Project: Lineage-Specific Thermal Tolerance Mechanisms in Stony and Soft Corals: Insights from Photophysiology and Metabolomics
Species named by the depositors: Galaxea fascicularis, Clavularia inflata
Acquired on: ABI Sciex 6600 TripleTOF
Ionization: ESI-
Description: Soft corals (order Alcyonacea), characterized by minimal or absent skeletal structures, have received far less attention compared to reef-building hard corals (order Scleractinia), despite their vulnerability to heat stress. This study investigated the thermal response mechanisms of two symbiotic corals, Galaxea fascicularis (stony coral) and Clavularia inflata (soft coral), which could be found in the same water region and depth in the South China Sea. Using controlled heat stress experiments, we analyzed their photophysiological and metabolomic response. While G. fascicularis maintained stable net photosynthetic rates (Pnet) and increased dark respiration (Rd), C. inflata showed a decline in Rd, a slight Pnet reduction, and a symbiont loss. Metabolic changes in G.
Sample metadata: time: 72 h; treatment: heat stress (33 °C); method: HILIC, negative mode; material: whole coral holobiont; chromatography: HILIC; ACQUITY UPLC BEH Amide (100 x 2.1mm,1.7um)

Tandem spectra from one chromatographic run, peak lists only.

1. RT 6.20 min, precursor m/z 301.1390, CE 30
(59.0147,100)
(116.0250,70)

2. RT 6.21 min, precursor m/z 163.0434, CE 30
(59.0140,100)
(46.9968,45)

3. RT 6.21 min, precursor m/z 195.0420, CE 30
(176.9034,100)
(159.8898,57)
(71.0150,32)
(75.0090,26)

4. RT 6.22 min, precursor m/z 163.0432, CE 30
(59.0152,100)

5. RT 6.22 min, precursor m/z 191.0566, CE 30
(41.0051,100)

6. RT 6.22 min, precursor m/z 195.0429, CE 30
(176.8983,100)
(71.0129,38)
(159.8935,29)

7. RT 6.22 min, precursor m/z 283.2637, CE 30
(59.0159,100)
(127.0479,16)

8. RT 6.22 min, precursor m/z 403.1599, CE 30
(258.1246,100)
(161.0495,36)
(223.0682,34)
(288.1337,19)
(119.0333,12)
(109.0433,12)
(89.0237,11)

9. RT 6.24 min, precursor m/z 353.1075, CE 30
(188.9415,100)
(73.0274,99)
(113.0224,31)
(72.9947,12)

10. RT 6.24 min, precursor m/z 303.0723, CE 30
(59.0137,100)
(226.0127,98)
(145.0579,78)

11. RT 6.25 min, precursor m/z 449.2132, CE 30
(128.0367,100)
(284.1315,64)
(147.0464,57)
(257.0775,51)
(164.0687,49)
(284.1404,43)
(275.1072,42)
(265.1487,41)
(170.0916,33)

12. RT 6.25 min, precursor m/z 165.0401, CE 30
(59.0144,100)

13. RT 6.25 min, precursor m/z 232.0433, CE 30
(114.0227,100)
(73.0331,60)
(70.0300,39)

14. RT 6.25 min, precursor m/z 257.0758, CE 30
(59.0148,100)
(109.0391,68)

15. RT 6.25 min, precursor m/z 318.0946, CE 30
(171.0060,100)
(125.0013,39)
(78.9590,30)
(241.0687,26)
(226.0477,25)
(182.0587,19)
(60.9959,15)
(152.9955,13)
(96.9684,12)
(197.0240,10)
(167.0101,9)
(151.0148,9)
(181.0215,6)
(122.9891,3)

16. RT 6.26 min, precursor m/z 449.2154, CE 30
(275.1072,100)
(128.0381,68)
(284.1262,47)
(164.0636,36)
(164.0751,36)
(284.1451,16)
(58.0389,14)

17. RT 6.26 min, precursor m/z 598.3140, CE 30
(598.3098,100)
(568.3033,65)
(568.3521,43)
(411.2263,37)

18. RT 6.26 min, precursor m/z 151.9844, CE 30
(122.0385,100)

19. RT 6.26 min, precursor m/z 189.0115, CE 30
(82.9753,100)
(61.9906,78)
(59.9866,77)
(126.9074,35)
(59.0180,32)
(74.0259,9)

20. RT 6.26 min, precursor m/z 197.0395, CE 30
(59.0147,100)
(161.8905,78)
(119.0167,67)
(136.9365,45)
(78.9615,34)
(160.9670,29)
(76.9716,7)

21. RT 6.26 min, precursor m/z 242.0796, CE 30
(61.9875,100)
(78.9595,58)
(168.0378,49)
(59.0170,14)

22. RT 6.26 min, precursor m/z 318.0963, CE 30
(171.0064,100)
(78.9601,36)
(125.0008,32)
(197.0167,21)
(60.9938,18)
(96.9696,13)
(152.9960,9)
(182.0570,9)
(241.0727,8)
(152.0228,8)
(242.0774,7)
(226.0445,2)

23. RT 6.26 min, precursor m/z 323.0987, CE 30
(137.0217,100)
(59.0130,44)
(158.9587,36)
(145.0674,34)
(131.0469,33)
(145.0564,17)

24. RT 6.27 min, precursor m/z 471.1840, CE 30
(145.0606,100)
(127.0502,30)

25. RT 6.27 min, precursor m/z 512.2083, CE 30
(366.1426,100)
(238.0821,65)

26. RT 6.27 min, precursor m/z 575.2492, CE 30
(384.1824,100)

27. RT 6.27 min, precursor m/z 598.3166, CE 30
(598.3146,100)
(568.3120,11)

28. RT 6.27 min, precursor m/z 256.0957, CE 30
(78.9595,100)

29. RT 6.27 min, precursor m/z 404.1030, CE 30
(61.9887,100)

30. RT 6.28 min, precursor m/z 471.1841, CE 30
(145.0599,100)
(127.0504,8)
(325.1179,7)
(386.2410,7)
(271.0238,5)
(131.0468,3)
(128.0449,2)

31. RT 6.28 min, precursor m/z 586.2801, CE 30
(244.1674,100)
(586.2866,47)
(542.3295,25)
(161.0452,8)

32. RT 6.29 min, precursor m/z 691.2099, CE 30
(691.2130,100)
(689.0114,3)
(349.0921,2)
(631.1768,2)
(631.3038,1)
(145.0622,1)
(631.2032,1)
(571.1571,1)

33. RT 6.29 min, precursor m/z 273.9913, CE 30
(168.0279,100)

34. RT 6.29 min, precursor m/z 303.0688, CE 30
(59.0129,100)

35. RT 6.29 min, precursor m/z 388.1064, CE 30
(61.9896,100)

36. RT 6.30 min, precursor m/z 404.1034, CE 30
(61.9889,100)

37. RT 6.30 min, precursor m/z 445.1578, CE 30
(267.0680,100)
(299.0889,94)
(409.0904,83)
(96.0071,53)
(61.9885,43)

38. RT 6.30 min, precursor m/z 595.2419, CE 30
(595.2496,100)
(595.2223,66)
(595.2943,31)

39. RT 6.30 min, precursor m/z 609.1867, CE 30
(267.0670,100)
(267.0952,2)

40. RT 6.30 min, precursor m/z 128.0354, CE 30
(45.9984,100)

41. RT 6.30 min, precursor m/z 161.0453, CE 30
(59.0140,100)

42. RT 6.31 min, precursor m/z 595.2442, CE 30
(595.2469,100)
(595.2870,10)
(595.2078,7)

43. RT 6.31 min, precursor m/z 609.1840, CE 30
(267.0708,100)
(565.2733,3)

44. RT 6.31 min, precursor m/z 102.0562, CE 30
(42.0023,100)

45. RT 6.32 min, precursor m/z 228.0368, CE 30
(102.0549,100)
(166.0367,54)
(168.0253,47)
(128.0314,12)
(44.9979,10)
(100.0399,5)

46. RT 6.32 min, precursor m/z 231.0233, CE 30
(128.0380,100)
(102.0555,89)
(146.0490,75)
(61.9877,25)
(61.9934,16)
(102.0598,16)

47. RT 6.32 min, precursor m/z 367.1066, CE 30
(367.1053,100)
(157.0627,7)
(205.0605,2)

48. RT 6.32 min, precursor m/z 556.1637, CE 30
(214.0491,100)
(140.0090,2)

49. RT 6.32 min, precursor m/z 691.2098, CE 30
(691.2064,100)
(631.1897,4)
(367.1062,2)

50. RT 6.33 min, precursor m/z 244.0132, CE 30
(79.9584,100)
(63.9931,89)

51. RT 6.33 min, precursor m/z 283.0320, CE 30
(221.0045,100)
(154.0189,76)
(59.0138,56)
(221.0189,36)

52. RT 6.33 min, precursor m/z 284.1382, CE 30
(104.0357,100)
(198.1214,13)
(74.0258,12)

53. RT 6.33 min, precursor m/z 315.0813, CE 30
(146.0444,100)
(128.0355,47)
(255.2235,38)
(168.0322,19)
(147.0464,14)
(89.0244,6)

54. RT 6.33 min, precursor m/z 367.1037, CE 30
(367.1066,100)
(205.0526,22)
(205.0685,7)
(187.0665,6)
(59.0142,4)

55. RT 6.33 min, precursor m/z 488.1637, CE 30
(146.0456,100)
(128.0349,6)
(145.0603,4)
(102.0566,2)

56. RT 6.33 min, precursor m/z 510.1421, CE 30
(168.0246,100)
(390.0770,49)
(146.0458,30)
(390.1130,20)

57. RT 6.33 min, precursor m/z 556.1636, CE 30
(214.0484,100)
(140.0108,3)

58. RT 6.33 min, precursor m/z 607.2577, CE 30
(265.1444,100)
(607.2570,13)

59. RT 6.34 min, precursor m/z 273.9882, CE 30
(168.0313,100)
(145.0622,21)
(61.9878,14)
(124.0394,10)

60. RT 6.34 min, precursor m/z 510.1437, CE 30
(168.0280,100)
(168.0718,21)
(390.0964,20)
(161.0408,13)
(390.0784,12)
(146.0470,10)

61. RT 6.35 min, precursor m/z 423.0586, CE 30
(313.0521,100)
(231.0322,71)
(221.0629,53)
(258.9829,52)
(129.0154,50)
(423.0540,42)
(59.0134,28)
(128.0417,27)
(243.0444,25)
(405.0775,24)
(141.0067,24)
(161.0464,23)
(303.0490,21)
(303.0686,21)
(153.0070,20)
(131.0179,18)
(245.0399,16)
(101.0267,12)
(263.0522,10)
(99.0061,8)
(80.9156,7)
(285.0280,7)

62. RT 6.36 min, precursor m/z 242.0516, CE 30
(61.9886,100)

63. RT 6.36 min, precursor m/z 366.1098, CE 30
(366.1056,100)
(204.0603,10)
(204.0656,8)
(348.0863,5)
(125.0206,4)
